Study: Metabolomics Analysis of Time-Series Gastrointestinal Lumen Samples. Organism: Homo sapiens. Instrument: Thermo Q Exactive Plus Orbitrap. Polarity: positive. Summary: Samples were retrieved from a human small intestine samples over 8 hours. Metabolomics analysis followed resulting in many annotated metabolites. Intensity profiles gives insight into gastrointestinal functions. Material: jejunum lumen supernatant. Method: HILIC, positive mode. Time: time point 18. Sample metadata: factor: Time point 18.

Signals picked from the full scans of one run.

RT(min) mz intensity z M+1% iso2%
5.77 77.0388 1.6e6 - - -
5.77 531.3113 3.5e5 1 28 -
5.77 528.3003 3.1e5 - - -
5.77 466.2931 2.7e5 - - -
5.78 481.3281 1.2e6 1 30 -
5.78 462.3224 6.1e5 1 27 -
5.78 446.2911 4.2e5 1 32 -
5.79 301.1532 4.8e5 1 15 -
5.79 480.3328 4.6e5 - - -
5.79 337.2242 2.9e5 - - -
5.79 120.0810 2.6e5 - - -
5.79 440.2779 2.2e5 - - -
5.79 317.1271 1.7e5 - - -
5.81 466.2999 2.2e6 1 26 -
5.81 581.2943 1.7e6 1 32 9
5.81 501.3370 7.8e5 1 32 -
5.81 483.3267 3.8e5 1 34 -
5.81 484.3102 2.8e5 - - -
5.82 511.3755 2.9e5 1 29 -
5.82 494.3600 2.7e5 - - -
5.82 579.2785 2.4e5 1 34 -
5.82 196.0609 2.3e5 - - -
5.82 159.0517 1.9e5 - - -
5.82 214.0678 1.7e5 - - -
5.83 475.2928 1.8e6 1 25 4
5.83 181.0337 1.0e6 - - -
5.83 466.3177 5.2e5 1 38 56
5.83 480.3108 3.7e5 - - -
5.83 533.3458 3.1e5 - - -
5.83 430.2964 2.7e5 1 24 -
5.83 488.2997 1.9e5 - - -
5.84 102.1280 1.1e6 - - -
5.84 497.2749 4.8e5 - - -
5.84 203.0156 3.3e5 - - -
5.84 472.3046 2.8e5 1 34 -
5.84 116.1073 2.6e5 - - -
5.84 243.1345 1.9e5 - - -
5.85 60.0641 5.0e5 - - -
5.85 528.3195 1.8e5 - - -
5.86 307.1232 3.7e5 - - -
5.86 142.0041 1.8e5 - - -
5.86 77.0903 1.8e5 - - -
5.87 60.0447 8.8e5 - - -
5.87 488.2767 6.2e5 1 26 -
5.87 100.0508 3.7e5 - - -
5.87 260.1614 2.2e5 - - -
5.87 198.1773 2.1e5 - - -
5.88 498.2897 3.7e5 1 33 -
5.88 480.2790 2.4e5 1 30 -
5.88 454.2939 1.8e5 - - -
5.89 84.0810 5.6e5 - - -
5.89 139.1233 3.3e5 1 11 -
5.89 127.1233 2.6e5 - - -
5.90 102.1280 1.0e6 - - -
5.90 591.3690 3.3e5 1 22 -
5.90 88.1123 1.0e6 1 7 -
5.90 554.3924 3.2e5 1 36 -
5.90 113.1076 2.8e5 - - -
5.90 561.3589 2.4e5 1 38 -
5.90 313.1554 2.1e5 1 12 -
5.90 376.2239 1.9e5 - - -
5.90 223.9886 1.8e5 - - -
5.91 74.0966 2.2e6 - - -
5.92 111.0920 5.6e5 - - -
5.92 60.0641 5.2e5 - - -
5.93 344.2553 1.6e6 1 19 2
5.93 102.1280 1.0e6 - - -
5.93 298.1154 8.3e5 1 9 -
5.93 214.1490 5.9e5 - - -
5.93 214.0357 4.0e5 - - -
5.93 166.0728 2.0e5 - - -
5.93 77.0387 1.7e6 1 6 -
5.93 118.0865 8.2e5 - - -
5.93 402.3084 4.2e5 - - -
5.93 366.2374 2.6e5 - - -
5.95 74.0966 2.2e6 - - -
5.95 214.0332 6.2e5 - - -
5.95 95.0494 4.4e5 - - -
5.95 481.4013 3.8e5 1 29 -
5.95 116.1073 2.7e5 - - -
5.96 88.1123 8.0e5 - - -
5.97 60.0447 9.3e5 - - -
5.98 77.0387 1.8e6 - - -
5.98 102.1280 1.0e6 - - -
5.98 61.0400 4.0e5 - - -
5.99 352.1666 2.3e5 - - -
5.99 74.0966 2.4e6 - - -
5.99 112.0508 4.5e5 - - -
5.99 444.3807 2.0e5 - - -
6.00 88.1123 8.6e5 - - -
6.00 488.2993 6.7e5 1 35 -
6.00 448.3070 5.4e5 1 29 -
6.00 430.2963 3.9e5 1 31 -
6.00 140.1556 2.7e5 - - -
6.00 504.2733 1.9e5 - - -
6.00 230.1406 1.8e5 - - -
6.01 466.3176 2.4e6 1 28 5
6.01 514.2847 8.6e5 1 26 -
6.01 511.3758 6.5e5 1 29 -
6.01 483.3443 3.6e5 1 27 -
6.01 134.1180 2.8e5 - - -
6.02 531.3113 8.0e5 1 31 -
6.02 346.2234 2.9e5 - - -
6.02 499.3617 2.8e5 1 39 -
6.02 536.2666 2.0e5 - - -
6.02 129.0774 1.7e5 - - -
6.03 74.0966 2.4e6 - - -
6.03 147.0591 3.3e5 - - -
6.03 463.2903 2.5e5 - - -
6.03 198.1772 2.0e5 - - -
6.03 252.0346 5.8e5 - - -
6.03 74.0602 5.0e5 - - -
6.05 274.0167 2.6e5 - - -
6.06 102.1280 1.0e6 - - -
6.08 304.1876 3.5e5 - - -
6.08 452.2784 3.5e5 1 35 -
6.08 214.0711 2.6e5 - - -
6.08 147.0768 2.4e5 - - -
6.08 362.2411 2.0e5 - - -
6.08 430.2963 1.4e6 1 28 -
6.08 310.1769 1.2e6 1 17 -
6.08 528.2640 9.3e5 1 35 -
6.08 111.0920 7.1e5 - - -
6.08 309.1566 6.4e5 - - -
6.08 287.1010 5.4e5 1 11 -
6.08 323.1722 4.3e5 1 17 -
6.08 545.2906 2.2e5 1 40 -
6.08 303.0750 1.9e5 - - -
6.10 214.1446 5.2e5 - - -
6.10 95.0494 4.6e5 - - -
6.10 588.3622 2.8e5 - - -
6.10 480.2788 1.7e5 - - -
6.11 83.0606 2.3e6 - - -
6.11 182.0678 4.7e5 - - -
6.11 492.1877 2.4e5 1 26 -
6.12 235.1196 4.8e5 1 13 -
6.12 101.0793 4.7e5 - - -
6.12 124.0872 2.3e5 - - -
6.12 60.0578 2.1e5 - - -
6.13 112.0508 4.0e5 - - -
6.13 84.0810 3.2e5 - - -
6.14 83.0606 2.2e6 - - -
6.14 214.1487 5.8e5 - - -
6.14 160.1336 2.2e5 - - -
6.15 510.3550 1.7e5 - - -
6.15 547.3426 1.6e6 1 36 5
6.15 530.3161 7.1e5 1 31 -
6.15 60.0447 6.9e5 1 8 -
6.15 512.3053 4.1e5 1 29 -
6.15 552.2979 3.1e5 1 32 -
6.15 575.3741 2.9e5 1 32 -
6.15 154.0978 2.7e5 - - -
6.15 494.2946 2.5e5 1 29 -
6.15 161.0925 2.2e5 - - -
6.16 533.3269 1.6e6 1 29 5
6.16 516.3002 7.8e5 1 27 -
6.16 538.2822 4.2e5 1 20 -
6.16 561.3586 2.8e5 1 41 -
6.16 480.2790 2.1e5 1 17 -
6.16 382.2013 1.8e5 - - -
6.17 318.1821 1.3e6 1 20 -
6.17 133.0433 4.9e5 - - -
6.17 498.2894 3.5e5 1 38 -
6.18 139.1233 4.9e5 1 11 -
6.18 126.0665 3.0e5 - - -
6.19 102.1280 9.0e5 - - -
6.19 60.0447 7.8e5 - - -
6.19 265.1778 9.0e5 - - -
6.20 77.0388 1.7e6 - - -
6.20 88.1123 7.2e5 - - -
6.20 267.1685 3.8e5 - - -
6.21 122.0969 2.1e6 - - -
6.21 259.1482 4.7e5 - - -
6.21 106.0865 4.7e5 - - -
6.21 512.2869 5.5e5 1 31 -
6.21 60.0641 4.4e5 - - -
6.21 61.0400 3.1e5 - - -
6.21 115.1233 2.8e5 - - -
6.22 83.0606 1.9e6 - - -
6.22 118.0865 1.0e6 - - -
6.22 111.0919 7.8e5 - - -
6.22 414.3014 5.9e5 1 31 -
6.22 400.2928 3.7e5 - - -
6.22 303.2399 3.0e5 - - -
6.22 235.1294 2.4e5 - - -
6.22 482.3123 2.2e5 - - -
6.22 289.2242 1.8e5 - - -
6.24 435.2611 6.3e5 1 22 -
6.24 350.2084 2.4e5 - - -
6.24 265.1554 1.5e6 1 15 -
6.24 113.1076 4.8e5 - - -
6.24 160.0972 3.0e5 - - -
6.24 90.0916 2.9e5 - - -
6.25 488.2994 1.6e6 1 32 6
6.25 445.3032 5.7e5 1 30 -
6.25 780.4310 3.7e5 1 49 -
6.25 710.4964 8.3e5 1 41 -
6.25 504.2734 7.3e5 1 33 -
6.25 730.4652 5.4e5 - - -
6.25 167.1547 1.8e5 - - -
6.26 511.3574 1.1e6 - - -
6.27 526.3764 7.5e5 - - -
6.27 167.0858 3.7e5 - - -
6.27 133.1014 3.4e5 - - -
6.28 119.0858 1.3e6 - - -
6.28 95.0857 3.3e5 - - -
6.28 304.1755 2.8e5 - - -
6.28 156.0938 2.7e5 - - -
6.28 107.0858 2.6e5 - - -
6.29 128.0623 2.4e6 1 6 -
6.29 91.0544 2.3e6 - - -
6.29 105.0701 2.0e6 - - -
6.29 120.8335 1.8e6 - - -
6.29 116.8277 1.6e6 - - -
6.29 112.0743 1.6e6 - - -
6.29 141.0702 1.4e6 - - -
6.29 115.0544 1.4e6 - - -
6.29 120.8363 1.2e6 - - -
6.29 209.1329 1.2e6 - - -
6.29 107.5717 1.1e6 - - -
6.29 155.0858 1.1e6 - - -
6.29 116.8303 1.1e6 - - -
6.29 129.0701 1.1e6 - - -
6.29 145.1015 1.1e6 - - -
6.29 112.0768 1.0e6 - - -
6.29 169.1015 9.6e5 - - -
6.29 183.1173 9.4e5 - - -
6.29 131.0858 8.4e5 - - -
6.29 107.5741 8.1e5 - - -
6.29 95.0494 6.4e5 - - -
6.29 126.0222 5.4e5 - - -
6.29 171.1172 5.4e5 - - -
6.29 117.0701 5.4e5 - - -
6.29 121.0844 5.1e5 - - -
6.29 199.1486 5.1e5 - - -
6.29 93.0701 5.0e5 - - -
6.29 533.0997 5.0e5 - - -
6.29 227.1434 4.7e5 - - -
6.29 181.1015 4.4e5 - - -
6.29 112.3253 4.1e5 - - -
6.29 103.0693 3.6e5 - - -
6.29 121.0870 3.1e5 - - -
6.29 103.0711 2.7e5 - - -
6.29 112.3275 2.7e5 - - -
6.29 107.8247 2.4e5 - - -
6.29 536.3261 2.2e6 - - -
6.29 133.3290 1.8e6 - - -
6.29 77.0386 1.7e6 - - -
6.29 157.1016 1.5e6 - - -
6.29 143.0859 1.3e6 - - -
6.29 133.3322 1.2e6 - - -
6.29 142.0781 1.1e6 - - -
6.29 153.0702 7.5e5 - - -
6.29 179.0858 7.0e5 - - -
6.29 165.0703 6.3e5 - - -
6.29 319.2429 5.9e5 - - -
6.29 159.1172 5.8e5 - - -
6.29 133.5800 4.3e5 - - -
6.29 81.0700 4.0e5 - - -
6.29 116.0623 2.8e5 - - -
6.29 213.1644 2.6e5 - - -
6.29 79.0544 2.6e5 - - -
6.29 107.8227 2.6e5 - - -
6.29 129.0727 1.9e5 - - -
6.30 304.1808 7.3e5 - - -
6.30 214.0314 5.9e5 - - -
6.30 574.3546 3.9e5 - - -
6.31 747.3837 5.8e5 - - -
6.31 185.1330 3.6e5 - - -
6.32 561.3585 1.2e6 1 33 -
6.32 617.3674 3.2e5 - - -
6.32 122.0967 2.0e6 - - -
6.32 118.0864 8.0e5 - - -
6.32 229.1188 6.5e5 - - -
6.32 226.1808 3.1e5 - - -
6.32 538.2820 2.8e5 - - -
6.32 150.0778 2.4e5 - - -
6.33 83.0605 1.6e6 - - -
6.33 464.3017 1.9e5 - - -
6.34 428.2811 2.1e5 - - -
6.35 122.0967 2.1e6 - - -
6.35 60.0447 9.2e5 - - -
6.35 375.2247 8.9e5 - - -
6.35 744.4812 8.1e5 1 40 -
6.35 531.3110 5.9e5 - - -
6.35 363.1706 3.5e5 - - -
6.35 497.3598 3.5e5 - - -
6.36 279.1711 1.3e6 1 16 -
6.36 420.2825 2.5e5 - - -
6.36 60.0576 1.7e5 - - -
6.36 488.2994 1.9e6 1 31 4
6.36 141.0871 1.8e6 1 4 -
6.36 139.0840 6.9e5 - - -
6.36 214.1472 6.8e5 - - -
6.36 504.2733 6.0e5 - - -
6.36 605.4003 4.8e5 1 46 -
6.36 97.0842 4.2e5 - - -
6.36 96.0762 3.0e5 - - -
6.36 95.0685 1.9e5 - - -
6.37 783.4922 4.2e5 1 38 -
6.37 137.0714 2.7e5 - - -
6.37 214.0712 1.9e5 - - -
6.38 144.9825 1.4e6 - - -
6.38 318.1820 9.6e5 1 19 -
6.38 60.0641 4.4e5 - - -
6.38 121.9664 1.7e5 - - -
6.39 118.0865 1.3e6 - - -
6.39 433.2456 3.4e5 1 33 -
6.39 142.0042 2.5e5 - - -
6.39 214.1092 2.3e5 - - -
6.39 212.0746 2.2e5 - - -
6.39 547.3061 2.0e6 1 27 -
6.39 427.2926 8.8e5 1 18 -
6.39 265.1778 7.4e5 1 16 -
6.39 449.3372 4.4e5 1 34 -
6.39 450.3234 2.9e5 - - -
6.39 192.1389 1.8e5 - - -
6.40 509.3599 1.0e6 - - -
6.40 481.3282 7.8e5 1 31 -
6.40 214.0311 6.0e5 - - -
6.40 530.2791 4.0e5 1 21 -
6.40 446.2910 3.9e5 1 41 -
6.40 477.3698 2.1e5 - - -
6.41 454.2937 2.7e5 - - -
6.41 123.1000 2.3e5 - - -
6.42 102.1279 9.7e5 - - -
6.42 214.1439 3.0e5 - - -
6.42 790.4148 2.2e5 1 44 -
6.42 246.1089 2.0e5 - - -
6.42 116.1072 1.8e5 - - -
6.43 83.0605 1.6e6 - - -
6.43 88.1123 6.6e5 - - -
6.43 146.9807 6.2e5 - - -
6.43 356.1840 4.3e5 - - -
6.43 228.1967 2.7e5 - - -
6.43 214.1492 4.8e5 - - -
6.43 431.3852 3.6e5 - - -
6.43 151.0969 2.9e5 - - -
6.43 394.2345 2.7e5 - - -
6.44 759.2889 4.7e5 1 45 9
6.44 519.3112 3.5e5 - - -
6.45 111.0919 1.3e6 - - -
6.45 102.0916 3.6e5 - - -
6.45 510.2817 2.8e5 1 28 -
6.46 77.0387 1.6e6 - - -
6.46 102.1280 8.9e5 - - -
6.46 214.1479 6.1e5 - - -
6.46 61.0400 3.2e5 - - -
6.46 495.3804 2.4e5 1 50 -
6.46 516.3001 2.2e5 1 34 -
6.47 263.1433 4.4e5 - - -
6.47 464.2846 2.8e5 1 38 -
6.47 120.1022 2.1e5 - - -
6.47 382.2012 2.1e5 - - -
6.47 597.2891 7.5e5 1 30 -
6.48 83.0606 1.5e6 - - -
6.49 113.1076 9.3e5 - - -
6.49 214.1434 2.5e5 - - -
6.49 350.2083 2.5e5 - - -
6.49 623.3238 2.5e5 - - -
6.50 377.7295 1.4e6 2 43 -
6.50 464.3018 2.0e5 - - -
6.50 88.1123 6.9e5 - - -
6.50 83.8260 3.0e5 - - -
6.51 776.4337 1.0e6 1 44 -
6.52 769.3673 3.5e5 1 42 -
6.53 163.1333 9.5e5 - - -
6.53 358.1440 7.1e5 1 19 -
6.53 313.0861 5.1e5 1 8 -
6.53 80.0496 1.7e5 - - -
6.54 77.0387 1.6e6 1 7 -
6.55 328.2240 8.4e5 1 20 -
6.55 502.3247 6.2e5 1 26 -
6.55 464.1928 1.8e5 - - -
6.56 336.1385 7.8e5 1 32 -
6.56 548.2974 5.3e5 - - -
6.56 212.0926 4.3e5 - - -
6.56 92.0371 1.8e5 - - -
6.57 214.1441 4.0e5 - - -
6.58 524.3000 6.9e5 1 27 -
6.58 439.2926 1.9e6 1 24 -
6.58 118.0865 1.6e6 - - -
6.58 461.2743 1.9e5 - - -
6.59 304.1665 5.6e5 1 19 -
6.60 603.3491 7.4e5 1 36 -
6.61 102.1280 1.0e6 - - -
6.61 77.0388 1.5e6 - - -
6.61 214.1501 3.9e5 - - -
6.61 498.2841 3.2e5 - - -
6.61 142.0040 1.9e5 - - -
6.62 195.1232 2.9e5 - - -
6.62 164.1286 1.9e5 - - -
6.63 72.0810 3.9e5 - - -
6.63 630.4225 1.9e5 1 35 -
6.64 576.3408 4.1e5 1 29 -
6.65 113.1076 1.3e6 - - -
6.65 145.1339 1.4e6 1 9 -
6.65 167.0740 3.7e5 - - -
6.65 119.0688 2.9e5 - - -
6.66 102.1280 1.0e6 - - -
